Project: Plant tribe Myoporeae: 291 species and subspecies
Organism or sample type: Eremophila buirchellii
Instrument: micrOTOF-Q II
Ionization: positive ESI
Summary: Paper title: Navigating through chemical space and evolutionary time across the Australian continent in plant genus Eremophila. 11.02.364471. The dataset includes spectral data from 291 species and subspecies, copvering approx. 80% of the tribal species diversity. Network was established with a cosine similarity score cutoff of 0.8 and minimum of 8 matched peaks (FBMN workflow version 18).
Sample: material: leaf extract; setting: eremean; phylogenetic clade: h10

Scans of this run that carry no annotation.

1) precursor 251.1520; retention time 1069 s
(95.0125,100)  (83.0481,36)  (147.0785,18)  (85.0662,9)
(129.0671,7)  (121.0997,7)  (119.0856,7)  (81.0712,6)
(96.0152,5)  (79.0528,4)  (105.0677,4)

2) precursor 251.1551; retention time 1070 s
(95.0125,100)  (83.0495,45)  (147.0805,17)  (96.0153,14)
(121.1006,12)  (85.0650,10)  (129.0716,10)  (119.0850,8)
(148.0836,7)  (81.0681,7)  (125.0577,6)  (84.0507,6)
(93.0715,5)  (95.0843,4)

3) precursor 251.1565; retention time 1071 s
(95.0125,100)  (83.0487,32)  (147.0806,22)  (96.0167,9)
(85.0647,7)  (119.0867,6)  (148.0836,6)  (91.0558,5)
(129.0683,5)  (84.0506,4)

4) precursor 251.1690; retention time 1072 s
(95.0124,100)  (83.0477,38)  (147.0803,23)  (121.1020,10)
(93.0687,9)  (119.0850,8)  (85.0639,8)  (96.0159,7)
(129.0706,7)  (84.0521,5)  (81.0706,5)  (91.0540,5)
(79.0524,5)  (148.0868,4)

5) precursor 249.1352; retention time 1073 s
(95.0126,100)  (83.0491,33)  (147.0798,24)  (119.0856,8)
(121.1023,7)  (96.0172,6)  (129.0671,4)  (79.0539,4)

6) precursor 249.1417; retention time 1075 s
(95.0127,100)  (83.0478,31)  (147.0808,19)  (119.0868,7)
(121.1033,6)  (96.0149,5)  (129.0708,5)  (79.0536,5)

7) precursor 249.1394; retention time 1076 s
(95.0125,100)  (83.0486,32)  (147.0799,21)  (119.0861,7)
(96.0155,6)  (79.0540,6)  (121.1011,6)  (129.0688,5)

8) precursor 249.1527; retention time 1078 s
(95.0130,100)  (83.0486,33)  (147.0790,27)  (79.0530,6)
(119.0862,6)  (129.0690,6)  (121.1008,5)  (96.0171,5)
(81.0702,5)

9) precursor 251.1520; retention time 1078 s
(95.0128,100)  (83.0486,42)  (147.0792,19)  (96.0156,11)
(129.0679,7)  (84.0521,7)  (148.0839,6)  (85.0638,6)
(79.0530,5)  (121.1016,5)  (119.0864,5)

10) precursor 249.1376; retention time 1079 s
(95.0124,100)  (83.0489,35)  (147.0818,21)  (119.0839,8)
(121.1022,8)  (96.0161,6)  (85.0658,4)

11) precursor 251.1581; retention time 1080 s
(95.0128,100)  (83.0490,26)  (147.0793,16)  (96.0167,9)
(121.1001,6)  (129.0697,6)  (91.0544,5)  (85.0639,5)
(119.0874,4)

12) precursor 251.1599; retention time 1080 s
(95.0127,100)  (83.0482,40)  (147.0802,17)  (96.0150,11)
(85.0647,10)  (119.0869,7)  (79.0535,6)  (148.0830,5)
(84.0514,5)  (121.1030,5)  (93.0717,5)

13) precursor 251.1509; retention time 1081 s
(95.0130,100)  (83.0493,32)  (147.0811,21)  (96.0161,13)
(85.0630,8)  (121.1011,5)  (148.0837,5)  (129.0702,5)
(81.0696,5)

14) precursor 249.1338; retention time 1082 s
(95.0125,100)  (83.0487,35)  (147.0801,24)  (119.0859,8)
(121.1005,7)  (96.0170,4)  (148.0833,4)

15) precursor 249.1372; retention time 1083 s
(95.0126,100)  (83.0487,35)  (147.0791,28)  (129.0699,8)
(96.0151,8)  (121.1007,6)  (119.0856,6)  (81.0683,5)
(93.0718,4)  (79.0558,4)

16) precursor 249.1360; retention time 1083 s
(95.0126,100)  (83.0486,35)  (147.0800,24)  (119.0844,8)
(121.1000,5)  (96.0161,5)  (129.0686,5)

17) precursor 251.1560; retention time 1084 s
(95.0127,100)  (83.0498,27)  (147.0808,19)  (96.0162,8)
(85.0622,6)  (79.0519,5)  (91.0573,5)  (121.0994,5)
(81.0705,5)  (119.0840,4)

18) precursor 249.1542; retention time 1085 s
(95.0125,100)  (83.0485,34)  (147.0813,19)  (119.0858,7)
(96.0166,7)  (121.0999,6)  (129.0693,6)  (81.0693,5)
(93.0728,5)  (85.0644,5)

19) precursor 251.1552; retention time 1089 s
(95.0123,100)  (83.0488,31)  (147.0796,27)  (96.0155,9)
(85.0626,9)  (148.0827,8)  (81.0692,8)  (121.1005,8)
(119.0867,6)  (93.0692,6)  (129.0714,4)

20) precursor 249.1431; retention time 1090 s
(95.0122,100)  (83.0490,34)  (147.0799,23)  (121.1001,8)
(119.0858,7)  (129.0670,6)  (125.0587,5)  (79.0524,5)
(96.0159,4)

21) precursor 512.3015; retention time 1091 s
(83.0497,100)  (477.2531,13)  (125.0612,12)  (181.1404,11)
(477.2958,11)  (459.2538,9)  (377.2167,8)  (163.1075,8)
(495.1755,7)  (137.1342,6)  (229.1329,6)  (193.0914,6)
(225.0646,5)  (479.2408,5)

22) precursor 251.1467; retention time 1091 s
(95.0122,100)  (83.0485,26)  (147.0800,18)  (96.0156,11)
(121.1012,8)  (85.0661,6)  (119.0843,6)  (93.0711,5)
(148.0817,4)

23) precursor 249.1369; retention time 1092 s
(95.0121,100)  (83.0491,32)  (147.0794,22)  (119.0832,8)
(121.1012,7)  (129.0691,5)  (96.0154,5)  (79.0521,5)
(81.0684,4)  (85.0637,4)

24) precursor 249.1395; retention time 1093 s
(95.0129,100)  (147.0805,31)  (83.0488,28)  (119.0864,9)
(129.0678,6)  (81.0700,6)  (91.0552,5)  (79.0546,5)

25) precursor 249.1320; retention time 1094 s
(95.0124,100)  (83.0488,34)  (147.0795,20)  (119.0859,9)
(121.1003,6)  (96.0149,5)  (79.0535,5)

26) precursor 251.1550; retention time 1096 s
(95.0128,100)  (83.0488,29)  (147.0809,17)  (96.0168,9)
(121.1013,8)  (129.0698,5)  (119.0886,5)  (85.0636,5)
(81.0697,5)  (148.0857,4)  (93.0696,4)

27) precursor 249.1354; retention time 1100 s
(95.0127,100)  (83.0480,37)  (147.0806,23)  (121.1010,9)
(119.0856,7)  (93.0681,5)  (129.0699,5)  (81.0679,5)
(79.0534,5)

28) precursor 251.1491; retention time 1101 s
(95.0129,100)  (83.0495,25)  (147.0793,22)  (96.0165,15)
(121.1004,13)  (85.0647,8)  (79.0543,6)  (125.0596,6)
(119.0838,5)  (91.0548,5)  (84.0512,5)  (148.0876,5)
(81.0696,5)

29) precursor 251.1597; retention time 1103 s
(95.0119,100)  (83.0484,30)  (147.0816,19)  (96.0155,13)
(121.1003,9)  (81.0676,7)  (148.0824,6)  (119.0903,6)
(84.0503,5)  (79.0545,5)  (91.0541,4)  (85.0642,4)

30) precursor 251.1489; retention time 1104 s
(95.0128,100)  (83.0479,30)  (147.0790,24)  (119.0844,8)
(81.0686,7)  (96.0189,7)  (121.1001,6)  (85.0662,6)
(91.0563,6)  (79.0511,6)
